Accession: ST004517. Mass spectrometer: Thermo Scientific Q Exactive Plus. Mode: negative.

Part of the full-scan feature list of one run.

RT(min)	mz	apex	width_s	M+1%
12.40	1047.6158	1.5e5	3	62
12.40	541.3773	1.2e5	19	55
12.40	693.0566	1.1e5	3	-
12.40	356.1727	1.0e5	3	-
12.40	429.2327	9.1e4	3	-
12.40	557.3713	8.4e4	13	-
12.41	267.1246	6.2e5	3	-
12.41	691.2451	5.1e5	5	49
12.41	627.2969	4.9e5	5	42
12.41	1115.6609	4.0e5	3	61
12.41	1043.7129	2.1e5	3	64
12.41	681.1837	1.1e5	2	-
12.41	232.9320	1.0e5	9	-
12.41	486.0956	9.9e4	5	-
12.41	147.8316	9.4e4	5	-
12.41	983.6505	8.7e4	2	-
12.43	511.3292	5.2e5	27	31
12.43	637.3258	3.3e5	5	43
12.43	495.2806	2.1e5	6	23
12.43	557.3161	1.9e5	10	-
12.43	447.3128	1.7e5	3	-
12.43	257.1767	1.7e5	5	-
12.43	698.3183	1.5e5	5	29
12.43	377.2013	1.4e5	3	-
12.43	585.4037	1.1e5	6	24
12.43	1123.4483	1.0e5	3	60
12.43	1079.4223	9.8e4	3	-
12.44	506.0856	5.3e5	3	-
12.44	727.1895	4.5e5	3	-
12.44	509.3134	4.0e5	19	31
12.44	771.2386	3.9e5	3	40
12.44	521.2959	3.8e5	6	23
12.44	815.2657	3.3e5	2	-
12.44	859.3185	3.0e5	3	41
12.44	903.3469	2.6e5	3	46
12.44	947.3582	2.1e5	3	57
12.44	991.3858	2.0e5	2	-
12.44	528.1063	1.9e5	3	-
12.44	1035.4135	1.7e5	3	54
12.44	511.2752	1.6e5	4	27
12.44	700.1541	1.5e5	3	-
12.44	463.3076	1.4e5	4	24
12.44	681.2894	1.3e5	5	39
12.44	631.3434	1.1e5	3	-
12.44	722.1730	1.1e5	2	-
12.45	513.2914	2.6e5	4	39
12.45	553.3217	2.0e5	3	21
12.45	651.1366	1.5e5	3	-
12.45	97.4391	9.8e4	10	-
12.45	547.2747	8.7e4	3	-
12.46	407.2815	5.9e5	3	27
12.46	535.2752	5.0e5	3	35
12.46	465.3235	3.8e5	3	31
12.46	524.3527	2.5e5	3	-
12.46	305.1768	2.2e5	3	-
12.46	453.2873	2.2e5	3	27
12.46	191.1084	2.1e5	3	-
12.46	507.2798	1.4e5	3	-
12.46	439.3078	1.3e5	3	-
12.46	480.1830	1.2e5	3	-
12.46	351.1825	1.1e5	2	-
12.47	333.1719	3.6e5	4	22
12.47	480.0925	1.3e5	3	-
12.47	233.1043	1.2e5	3	-
12.48	417.0968	8.1e5	3	15
12.48	513.3271	4.3e5	5	23
12.48	311.2240	3.7e5	4	17
12.48	507.3343	1.9e5	7	29
12.48	389.2709	1.8e5	5	-
12.48	449.3288	1.4e5	4	27
12.49	146.9664	7.8e5	16	-
12.49	441.2874	4.8e5	4	29
12.49	481.3188	3.2e5	3	27
12.49	487.2388	2.3e5	4	28
12.49	563.4084	1.1e5	2	-
12.49	481.2647	1.0e5	4	26
12.49	419.2453	8.6e4	17	-
12.51	213.0930	4.3e5	3	-
12.51	395.2452	2.7e5	3	21
12.51	436.3079	1.7e5	2	-
12.51	349.2398	1.5e5	2	-
12.51	328.2327	1.4e5	3	-
12.52	313.2397	3.9e5	3	18
12.52	327.0886	3.1e5	3	24
12.52	563.2701	1.6e5	3	34
12.52	401.3035	1.4e5	2	-
12.52	352.2636	8.7e4	2	-
12.52	503.3034	8.6e4	3	-
12.53	387.2554	2.5e5	3	-
12.53	345.2116	2.4e5	3	20
12.53	447.3130	2.0e5	4	29
12.53	485.3136	1.5e5	7	-
12.53	554.3496	9.5e4	4	-
12.53	271.1384	9.2e4	3	-
12.54	315.2551	2.3e5	4	25
12.54	551.3066	2.1e5	4	37
12.54	207.9193	8.3e4	16	-
12.55	421.0918	1.8e5	2	-
12.55	405.2659	1.3e5	4	33
12.55	495.2805	1.2e5	6	-
12.56	479.2488	3.6e5	4	24
12.57	447.0848	2.6e5	4	-
12.57	533.3117	1.4e5	4	32
12.57	547.3307	1.1e5	4	30
12.57	359.0911	8.5e4	2	-
12.58	507.1028	5.8e5	3	17
12.58	511.0973	2.8e5	3	-
12.58	506.0858	2.0e5	6	-
12.58	570.0983	1.7e5	3	-
12.58	509.2594	1.5e5	4	-
12.58	446.2388	9.5e4	2	-
12.58	550.1087	8.7e4	3	-
12.59	190.9291	9.5e5	41	-
12.59	443.0898	7.7e5	6	15
12.59	499.3099	7.4e5	2	34
12.59	425.1194	5.1e5	2	16
12.59	605.3148	2.9e5	3	29
12.59	415.3190	2.8e5	2	-
12.59	513.2912	1.4e5	5	-
12.59	528.1066	1.4e5	6	-
12.59	337.1456	1.3e5	2	-
12.59	540.3252	1.2e5	4	-
12.59	519.3344	1.0e5	46	-
12.59	622.3049	9.2e4	4	28
12.59	645.3276	8.4e4	6	24
12.61	513.3271	2.3e5	4	36
12.61	385.0941	7.1e5	3	23
12.61	435.2765	5.0e5	3	31
12.61	479.3391	3.6e5	3	33
12.61	449.2922	2.9e5	7	25
12.61	463.3079	1.6e5	3	33
12.61	511.2752	1.2e5	4	28
12.61	343.2132	1.0e5	4	-
12.62	420.2517	6.8e5	3	-
12.62	287.2237	4.8e5	3	18
12.62	343.1960	2.1e5	3	15
12.62	374.2458	1.2e5	3	-
12.63	476.3029	8.2e5	3	33
12.63	783.6030	8.0e5	3	46
12.63	537.2175	2.0e5	3	-
12.63	498.2846	2.0e5	3	28
12.63	427.2629	2.0e5	3	-
12.63	527.2618	1.7e5	3	31
12.63	491.2114	1.5e5	3	-
12.63	354.2483	1.3e5	3	-
12.63	521.2595	8.7e4	3	-
12.64	481.1092	8.4e5	3	20
12.64	491.3391	3.9e5	3	34
12.64	467.2487	3.8e5	4	28
12.64	339.0884	2.0e5	3	-
12.64	280.1255	9.5e4	31	-
12.66	497.2959	5.1e5	5	30
12.66	431.1852	4.5e5	2	21
12.66	425.2924	1.1e5	26	-
12.66	617.2964	1.0e5	6	27
12.66	468.0327	8.7e4	2	-
12.67	345.2116	8.0e5	3	17
12.67	425.1503	7.5e5	4	27
12.67	464.1611	6.8e5	3	27
12.67	195.1397	3.1e5	2	-
12.67	361.1338	2.4e5	3	-
12.67	470.1964	1.9e5	3	-
12.67	424.2481	1.7e5	4	-
12.67	442.1404	1.6e5	3	-
12.67	379.1446	1.1e5	3	-
12.67	493.1378	1.0e5	3	-
12.67	475.1987	9.8e4	4	-
12.67	879.5206	8.4e4	5	52
12.68	481.2645	4.5e5	5	26
12.69	425.1196	5.8e5	3	-
12.69	487.3446	1.1e5	3	-
12.69	643.4292	9.1e4	7	44
12.69	351.2191	8.9e4	4	-
12.71	132.8683	3.9e5	40	-
12.71	571.1156	3.6e5	3	23
12.71	134.8655	2.3e5	22	-
12.71	803.4995	6.2e5	3	52
12.71	389.2706	3.6e5	3	26
12.71	457.2587	3.1e5	3	31
12.71	535.2018	2.5e5	3	27
12.71	566.1259	1.6e5	3	-
12.71	753.4306	1.4e5	5	43
12.71	544.1050	1.3e5	7	-
12.71	575.1103	1.2e5	3	-
12.71	461.1031	1.2e5	3	-
12.71	525.2463	8.6e4	3	-
12.71	395.1910	8.4e4	4	-
12.73	547.3307	4.6e5	4	38
12.73	476.1940	4.0e5	4	26
12.73	319.1924	3.1e5	3	26
12.73	283.1924	3.0e5	3	-
12.73	349.1667	2.3e5	3	-
12.73	467.3021	2.3e5	6	-
12.73	84.0079	2.2e5	4	-
12.73	485.1042	2.2e5	4	-
12.73	550.1087	2.1e5	3	-
12.73	287.2237	2.0e5	3	-
12.73	524.1153	1.7e5	2	23
12.73	534.3452	1.7e5	2	-
12.73	660.4194	1.5e5	4	34
